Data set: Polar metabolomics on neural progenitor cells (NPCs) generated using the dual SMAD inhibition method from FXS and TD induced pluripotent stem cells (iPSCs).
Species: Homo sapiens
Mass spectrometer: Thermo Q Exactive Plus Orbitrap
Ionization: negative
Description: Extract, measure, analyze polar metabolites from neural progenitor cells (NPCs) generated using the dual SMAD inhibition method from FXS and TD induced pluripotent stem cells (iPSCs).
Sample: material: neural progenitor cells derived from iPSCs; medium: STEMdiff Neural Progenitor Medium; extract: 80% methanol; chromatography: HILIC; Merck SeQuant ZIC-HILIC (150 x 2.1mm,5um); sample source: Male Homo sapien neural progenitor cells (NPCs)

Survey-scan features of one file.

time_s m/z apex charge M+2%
315 159.067 4.0e6 1 -
315 162.066 3.0e6 - -
315 175.062 2.9e6 1 -
315 172.062 2.7e6 - -
315 198.078 2.6e6 1 -
315 189.077 2.6e6 - -
315 146.071 2.1e6 1 14
315 187.062 2.0e6 - -
315 144.056 2.0e6 - -
315 173.046 1.9e6 - -
315 161.046 1.8e6 - -
315 202.073 1.8e6 1 -
315 160.051 1.8e6 - -
315 213.089 1.6e6 - -
315 119.024 1.5e6 - -
315 158.046 1.5e6 - -
315 216.089 1.5e6 - -
317 83.024 1.4e7 - -
317 109.039 1.4e7 - -
317 134.035 5.9e6 - -
317 122.035 5.6e6 - -
317 107.024 3.9e6 - -
317 90.008 2.9e6 - -
317 94.003 2.0e6 - -
317 150.030 1.7e6 - -
317 117.019 1.6e6 - -
317 120.019 1.5e6 - -
318 89.023 1.5e8 - -
318 130.086 9.7e6 1 -
319 105.045 4.1e6 - -
321 92.024 3.5e6 - -
322 121.028 1.7e6 - -
324 128.034 2.1e6 - -
325 217.083 5.6e6 1 -
325 123.044 2.3e6 - -
326 105.044 3.3e6 - -
326 98.023 1.7e6 - -
328 455.182 8.0e6 1 4
329 121.051 3.6e6 - -
329 122.974 2.1e6 - -
331 79.955 2.5e6 - -
332 106.040 4.9e7 - -
332 107.035 2.1e7 - -
332 132.056 1.0e7 - -
332 120.055 4.0e6 - -
332 92.024 3.9e6 - -
332 124.050 2.6e6 - -
334 83.024 1.2e7 - -
334 118.040 4.7e6 - -
334 105.044 4.3e6 - -
334 122.975 4.3e6 - -
334 123.055 3.0e6 - -
334 82.040 2.2e6 - -
334 237.091 6.6e8 1 4
335 475.190 6.7e7 1 7
335 128.034 3.2e7 1 -
335 79.955 3.6e6 - -
336 89.023 2.3e7 - -
336 130.086 7.7e6 - -
336 235.076 4.0e6 1 -
336 238.089 3.7e6 - -
337 237.101 2.6e6 - -
337 237.107 1.7e6 - -
339 79.955 3.0e6 - -
339 259.073 1.6e6 - -
341 89.023 2.0e7 - -
343 107.035 2.2e7 - -
343 83.024 1.2e7 - -
343 91.029 8.1e6 - -
343 92.024 4.1e6 - -
343 124.050 2.9e6 - -
348 89.023 2.1e7 - -
349 497.173 4.8e6 1 7
350 146.045 1.1e7 - -
352 411.057 2.0e6 1 10
355 106.040 3.9e7 - -
356 146.045 1.9e7 - -
358 116.034 1.8e6 - -
363 91.029 6.0e6 - -
366 89.023 1.5e7 - -
370 91.029 8.1e6 - -
370 122.035 4.4e6 - -
376 118.040 4.1e6 - -
376 130.040 4.0e6 - -
379 129.018 1.5e6 - -
380 106.040 5.7e7 1 2
382 107.035 2.5e7 1 -
382 109.039 1.6e7 1 -
382 83.024 1.5e7 1 -
382 132.056 1.3e7 - -
382 145.051 1.2e7 1 3
382 131.035 6.3e6 - -
382 148.051 6.1e6 1 -
382 92.024 6.0e6 1 14
382 122.035 5.7e6 1 -
382 136.050 5.5e6 1 -
382 82.028 5.4e6 1 10
382 134.035 5.3e6 1 -
382 121.051 5.1e6 1 -
382 163.062 5.0e6 1 -
